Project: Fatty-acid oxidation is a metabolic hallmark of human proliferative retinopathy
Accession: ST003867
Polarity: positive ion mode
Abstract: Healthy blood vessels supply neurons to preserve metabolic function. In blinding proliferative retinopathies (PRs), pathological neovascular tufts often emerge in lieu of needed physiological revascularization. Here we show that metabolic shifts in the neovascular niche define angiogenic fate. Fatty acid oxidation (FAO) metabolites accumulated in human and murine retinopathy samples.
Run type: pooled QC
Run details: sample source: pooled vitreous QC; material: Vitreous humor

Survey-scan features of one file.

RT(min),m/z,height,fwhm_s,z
5.27,184.985,3.2e5,2,1
5.27,139.050,2.3e5,10,-
5.27,77.039,1.1e5,4,-
5.28,300.202,7.5e5,7,1
5.28,100.076,5.4e5,39,-
5.29,283.175,1.2e6,7,1
5.29,257.113,1.0e6,5,1
5.29,201.984,5.0e5,8,-
5.29,123.092,3.7e5,20,-
5.29,188.054,1.6e5,5,-
5.30,451.164,9.9e5,3,1
5.30,128.071,2.3e5,5,-
5.30,120.011,1.1e5,6,-
5.30,190.050,1.0e5,4,-
5.31,166.072,4.8e5,6,-
5.34,237.054,1.2e5,4,-
5.34,199.082,3.0e5,5,-
5.34,151.099,1.7e5,4,-
5.34,157.072,1.1e5,5,-
5.34,77.039,9.8e4,5,-
5.35,74.096,1.2e6,24,-
5.35,181.072,4.0e5,6,1
5.35,209.165,1.9e5,2,-
5.35,178.090,1.6e5,4,-
5.36,114.091,1.0e6,75,-
5.36,100.112,4.0e5,9,-
5.36,214.084,2.1e5,9,-
5.36,221.064,1.8e5,6,-
5.39,550.628,1.2e6,5,1
5.39,217.107,9.2e5,69,-
5.39,245.074,1.8e5,6,-
5.39,505.389,1.1e5,4,2
5.39,77.039,9.9e4,4,-
5.40,265.131,2.2e5,6,-
5.41,228.172,1.2e6,4,1
5.41,100.112,8.9e5,3,1
5.41,522.597,4.0e5,4,1
5.41,163.042,4.0e5,6,-
5.41,475.325,3.3e5,4,1
5.41,227.565,3.0e5,5,1
5.41,226.788,1.5e5,5,-
5.41,143.081,1.0e5,7,-
5.41,226.785,1.0e5,5,-
5.41,227.171,1.3e6,3,-
5.41,98.512,9.1e5,4,-
5.41,227.166,3.8e5,4,-
5.41,453.343,3.0e5,3,1
5.42,181.053,1.5e6,6,1
5.42,203.035,1.0e6,6,1
5.42,227.182,7.7e5,4,1
5.42,272.233,2.7e5,4,-
5.42,180.088,1.1e5,4,-
5.43,152.070,7.7e5,2,-
5.43,278.032,1.8e5,5,-
5.43,283.011,1.6e5,12,-
5.43,334.112,1.3e5,5,-
5.43,205.063,1.3e5,6,-
5.43,133.032,1.2e5,6,-
5.44,272.982,2.9e5,10,-
5.44,89.507,2.5e5,6,-
5.44,227.185,1.9e5,5,-
5.44,312.130,1.8e5,6,-
5.44,494.566,1.2e5,5,-
5.44,752.558,1.0e5,4,1
5.45,204.087,7.7e5,7,-
5.45,155.054,4.7e5,4,-
5.45,227.183,4.6e5,5,-
5.45,99.014,1.1e5,3,-
5.45,77.039,1.0e5,7,-
5.46,491.374,9.9e4,4,2
5.47,141.000,1.7e6,4,-
5.47,206.071,1.1e6,10,1
5.47,248.064,3.0e5,4,-
5.47,189.094,1.1e5,10,-
5.48,98.512,1.4e6,5,-
5.48,204.087,1.3e6,4,-
5.48,364.121,1.0e6,2,-
5.48,203.052,9.8e5,2,-
5.48,130.050,8.4e5,2,-
5.48,226.082,8.0e5,4,-
5.48,147.076,7.1e5,2,-
5.48,186.076,7.1e5,7,1
5.48,222.097,5.4e5,5,1
5.48,342.139,4.5e5,2,-
5.48,162.076,4.1e5,2,-
5.48,138.055,3.9e5,8,-
5.48,144.065,3.3e5,7,-
5.48,112.050,2.8e5,4,-
5.48,111.020,1.8e5,5,-
5.48,114.066,1.7e5,4,-
5.48,267.155,1.7e5,6,-
5.48,168.065,1.2e5,11,-
5.48,85.028,1.2e5,6,-
5.48,173.081,1.0e5,14,-
5.48,174.957,1.0e5,4,-
5.48,174.039,2.2e5,5,-
5.48,126.055,1.7e5,7,-
5.48,86.060,1.4e5,6,-
5.50,141.000,1.6e6,5,-
5.50,214.084,2.1e5,9,-
5.52,153.074,1.1e6,4,-
5.52,183.113,8.5e5,5,1
5.52,216.069,2.4e5,4,-
5.52,260.053,1.2e5,8,-
5.52,124.076,1.1e5,4,-
5.54,216.085,1.1e6,10,-
5.54,351.069,1.6e5,9,-
5.54,439.980,1.0e5,13,-
5.55,146.980,9.2e5,2,-
5.55,376.267,1.4e5,7,1
5.55,118.065,1.4e6,21,-
5.55,336.098,3.6e5,10,-
5.55,214.084,2.0e5,18,-
5.55,295.102,1.8e5,9,-
5.56,203.093,6.0e5,4,1
5.56,330.139,1.8e5,10,-
5.56,527.403,1.2e5,4,2
5.57,98.512,7.9e5,4,-
5.57,388.135,3.0e5,10,1
5.57,184.985,2.7e5,6,-
5.57,130.050,1.8e5,2,-
5.58,141.000,1.5e6,5,-
5.58,423.048,1.9e5,10,1
5.58,214.085,1.7e5,7,-
5.59,366.058,6.3e5,8,1
5.59,110.060,2.6e5,10,-
5.59,372.066,2.4e5,12,-
5.59,372.140,2.4e5,11,1
5.59,393.240,1.1e5,5,-
5.59,173.081,1.0e5,3,-
5.60,382.022,2.1e5,10,1
5.60,203.035,1.2e5,5,-
5.61,136.062,1.4e5,5,-
5.61,263.110,1.8e5,6,-
5.62,184.985,3.3e5,3,-
5.62,181.053,2.0e5,6,-
5.63,326.378,1.9e5,7,1
5.63,513.387,1.1e5,6,2
5.64,364.121,5.8e5,3,-
5.64,173.081,1.1e5,3,-
5.66,110.522,1.0e5,6,-
5.67,344.228,1.6e6,5,1
5.67,141.000,1.5e6,52,-
5.67,327.201,7.2e5,5,1
5.67,367.238,5.8e5,3,1
5.68,100.076,5.0e5,96,1
5.68,360.362,2.3e5,6,1
5.68,184.985,3.8e5,4,-
5.68,298.347,3.4e5,6,1
5.69,99.080,3.1e5,15,-
5.71,277.089,6.5e5,5,1
5.72,332.331,1.1e6,6,1
5.72,549.416,1.2e5,6,2
5.73,364.121,1.5e5,2,-
5.74,299.162,1.7e6,4,1
5.74,585.271,3.1e5,4,1
5.74,203.053,2.3e5,2,-
5.74,162.076,1.8e5,8,-
5.74,186.076,1.3e5,6,-
5.74,414.430,1.3e5,4,1
5.74,321.144,1.3e5,4,-
5.74,222.185,1.0e5,4,-
5.74,173.081,9.6e4,6,-
5.75,270.315,2.0e5,6,1
5.75,140.038,1.1e5,5,-
5.76,435.157,1.6e6,8,-
5.76,355.190,3.7e5,8,-
5.76,337.180,2.1e5,7,1
5.77,126.091,1.2e6,3,1
5.77,304.300,6.6e5,6,1
5.77,495.155,1.3e5,7,-
5.77,319.169,1.1e5,8,-
5.77,386.399,9.8e4,4,-
5.78,364.121,2.3e5,3,-
5.79,125.107,6.9e5,4,1
5.79,436.160,3.4e5,8,1
5.79,143.118,3.2e5,4,-
5.79,443.233,2.2e5,4,1
5.79,320.204,1.2e5,13,1
5.79,535.400,1.2e5,7,2
5.79,517.137,1.1e5,8,-
5.79,207.110,1.0e5,5,-
5.80,165.113,5.4e5,47,-
5.80,262.180,3.5e5,7,1
5.80,175.071,1.7e5,5,-
5.80,258.108,1.6e5,4,-
5.80,209.102,1.5e5,13,-
5.81,112.050,7.7e5,4,1
5.81,214.084,1.6e5,14,-
5.81,280.090,1.2e5,4,-
5.81,110.522,9.9e4,9,-
5.82,368.425,1.4e6,4,1
5.82,216.085,9.8e5,48,-
5.82,262.038,4.0e5,6,1
5.82,231.084,2.5e5,14,-
5.82,380.095,1.4e5,9,1
5.82,296.169,1.1e5,4,-
5.83,173.081,9.7e4,3,-
5.84,286.310,2.1e5,4,-
5.84,571.429,1.6e5,4,2
5.84,358.368,9.8e4,5,1
5.85,224.113,1.5e5,6,-
5.86,364.121,4.8e5,2,-
5.86,228.269,3.4e5,4,1
5.86,246.095,3.3e5,6,-
5.86,403.171,2.8e5,6,1
5.86,182.048,2.4e5,4,-
5.86,342.139,1.9e5,4,-
5.86,375.140,1.0e5,8,-
5.87,182.081,5.2e5,9,1
5.87,202.216,1.8e5,4,1
5.87,256.263,1.3e5,6,-
5.87,188.054,1.1e5,4,-
5.88,340.394,2.5e5,4,1
5.88,259.202,9.9e4,5,-
5.89,214.095,1.5e5,47,-
5.89,110.522,1.1e5,8,-
5.89,125.986,1.7e5,58,-
5.89,184.064,1.3e5,5,-
5.90,113.964,7.1e5,25,-
5.90,186.221,4.3e5,17,1
5.90,170.092,3.9e5,4,-
5.90,131.930,3.2e5,6,-
5.90,203.052,3.1e5,3,-
5.90,143.959,1.1e5,13,-
5.90,133.927,9.8e4,9,-
5.91,258.279,1.1e6,3,1
5.91,200.237,1.0e6,2,1
5.91,146.980,9.1e5,23,-
5.91,372.243,2.3e5,4,1
5.91,242.284,2.1e5,5,1
5.91,245.074,1.2e5,6,-
5.92,219.174,1.5e6,2,1
5.92,118.065,1.1e6,13,-
5.92,184.985,4.4e5,3,-
5.92,233.190,2.4e5,8,1
5.92,358.228,2.1e5,4,1
5.92,557.413,1.5e5,11,2
5.93,74.096,1.7e6,34,-
5.93,312.362,5.1e5,4,1
5.93,430.389,3.8e5,4,1
5.93,224.012,2.3e5,61,-
5.94,272.258,1.7e5,4,-
5.94,318.300,1.3e5,6,-
5.95,244.093,1.1e6,4,1
5.95,214.253,8.1e5,2,-
5.95,245.186,4.7e5,5,1
5.95,487.178,2.4e5,4,1
5.95,89.034,1.0e5,4,-
5.96,266.075,9.0e5,4,1
5.96,214.084,1.6e5,5,-
5.96,173.081,1.0e5,3,-
5.96,184.985,5.6e5,3,-
5.96,340.259,2.5e5,5,1
5.97,371.227,2.9e5,5,1
5.97,402.358,2.5e5,4,1
5.97,140.962,1.9e5,22,-
5.97,143.959,1.5e5,7,-
5.98,110.020,1.4e6,30,-
5.98,212.118,1.1e5,4,-
5.98,304.285,9.7e4,5,-
5.99,231.170,1.4e6,4,1
5.99,284.331,3.0e5,4,1
6.00,230.140,5.4e5,82,1
6.00,227.175,4.4e5,2,-
6.00,329.186,2.2e5,5,1
6.00,146.081,1.9e5,9,-
6.00,593.442,1.5e5,4,2
6.00,162.076,1.3e5,2,-
6.01,288.290,4.3e5,5,1
6.01,373.160,4.0e5,2,-
6.01,203.053,3.3e5,2,-
6.01,300.165,1.8e5,3,-
6.01,328.103,9.9e4,3,-
6.01,383.196,9.9e4,4,-
6.02,152.043,1.9e5,4,-
6.02,185.103,1.0e5,4,-
6.02,290.269,4.2e5,4,1
6.03,278.248,8.6e5,4,1
6.03,339.207,7.8e5,4,1
6.03,142.959,1.3e5,53,-
6.04,217.155,1.4e6,4,1
6.04,342.264,6.2e5,4,1
6.05,274.274,3.6e5,4,1
6.06,263.074,6.7e5,8,1
6.06,311.155,5.3e5,3,1
6.06,142.962,1.9e5,36,-
6.06,200.201,1.5e5,5,-
6.06,244.227,1.4e5,4,-
6.06,205.086,1.2e5,108,-
6.07,364.121,1.7e6,2,1
6.07,342.139,4.3e5,2,-
6.07,162.076,2.5e5,3,-
6.07,373.161,1.8e5,3,-
6.07,199.063,1.8e5,5,-
6.07,173.081,9.7e4,34,-
6.08,188.152,4.5e5,4,1
6.08,143.959,1.8e5,6,-
6.08,294.243,1.8e5,4,-
6.08,128.131,1.3e5,4,-
6.09,138.995,1.3e6,31,-
6.09,98.512,1.2e6,31,-
6.09,203.139,1.2e6,2,-
6.09,220.968,9.4e5,6,-
6.09,113.964,9.2e5,18,-
6.09,159.969,8.5e5,31,-
6.09,180.990,5.2e5,50,-
6.09,97.969,4.4e5,39,-
6.09,139.963,3.9e5,38,-
6.09,112.051,3.6e5,4,-
6.09,139.988,3.3e5,28,-
6.09,287.889,3.1e5,6,-
6.09,186.981,3.0e5,15,-
6.09,140.996,2.2e5,18,-
6.09,183.986,2.0e5,41,1
6.09,328.915,2.0e5,12,-
6.09,111.020,1.7e5,17,-
6.09,110.522,1.4e5,5,-
6.09,579.427,1.4e5,7,-
6.09,83.060,1.2e6,28,-
6.09,258.109,3.1e5,4,1
6.09,221.045,3.0e5,6,-
6.09,261.994,2.5e5,6,-
6.09,167.048,1.4e5,5,-
6.09,214.084,1.2e5,6,-
6.10,148.004,4.7e5,4,-
6.10,108.011,4.5e5,4,-
6.10,326.938,1.9e5,6,-
6.10,451.952,1.2e5,4,-
6.10,295.151,1.2e5,3,-
6.10,127.021,1.2e5,4,-
6.11,103.956,5.3e5,7,-
6.11,182.190,4.9e5,4,1
6.11,280.090,2.6e5,4,1
6.11,122.096,2.4e5,48,-
6.11,345.181,2.4e5,6,1
6.11,429.970,1.9e5,4,-
6.11,327.207,1.6e5,3,-
6.11,316.285,1.4e5,4,-
6.11,345.982,1.3e5,5,-
6.11,251.037,1.2e5,4,-
6.11,420.015,1.2e5,4,-
6.12,87.055,6.6e5,24,-
6.12,169.986,5.0e5,7,-
6.12,381.079,2.3e5,5,-
6.12,304.956,1.7e5,5,-
6.12,157.170,1.5e5,7,-
6.13,615.455,1.4e5,5,2
6.13,601.941,1.2e5,7,-
6.14,467.137,1.4e5,8,-
6.14,246.243,1.1e5,4,-
6.15,124.087,1.6e6,15,-
6.15,228.269,1.4e6,4,1
6.15,325.171,5.7e5,4,1
6.15,318.300,1.6e5,3,-
6.16,96.044,6.0e5,2,-
6.16,105.954,2.8e5,8,-
6.16,300.290,1.7e5,4,1
6.16,214.084,1.3e5,18,-
6.16,230.211,9.9e4,5,-
6.16,184.170,1.1e5,4,-
6.17,101.071,7.7e5,8,-
6.17,150.128,4.1e5,4,1
6.17,313.191,1.1e5,3,-
6.17,421.947,1.0e5,6,-
6.18,244.079,3.9e5,6,1
6.18,601.439,1.6e5,13,-
6.18,213.983,1.2e5,7,-
6.18,215.139,1.2e5,5,-
6.20,250.178,4.1e5,13,-
6.21,118.065,8.6e5,10,-
6.21,150.058,7.0e5,3,1
6.21,187.999,1.6e5,14,-
6.21,299.306,1.2e5,4,-
6.22,103.956,1.3e6,7,1
6.22,121.966,9.1e5,7,-
6.22,123.964,4.2e5,6,-
6.22,246.095,3.5e5,7,1
6.22,127.073,2.5e5,4,-
6.22,189.123,1.6e5,5,-
6.22,131.962,1.5e5,7,-
6.22,145.979,1.4e5,6,-
6.22,326.232,1.1e5,3,-
6.22,244.227,1.0e5,5,-
6.23,86.060,8.6e5,4,-
6.23,187.144,2.1e5,4,-
6.23,158.190,1.1e5,4,-
6.23,227.175,2.7e5,2,-
6.23,364.121,2.2e5,3,-
6.23,143.959,1.3e5,5,-
6.23,637.468,1.2e5,5,-
6.24,245.074,7.5e5,5,1
6.24,327.207,2.1e5,3,1
6.24,214.085,1.2e5,4,-
6.25,267.170,2.0e5,4,-
6.25,295.151,1.5e5,4,-
6.25,201.123,1.1e5,4,-
6.27,432.280,1.3e6,5,1
6.27,112.050,5.0e5,2,-
6.27,272.258,2.1e5,4,-
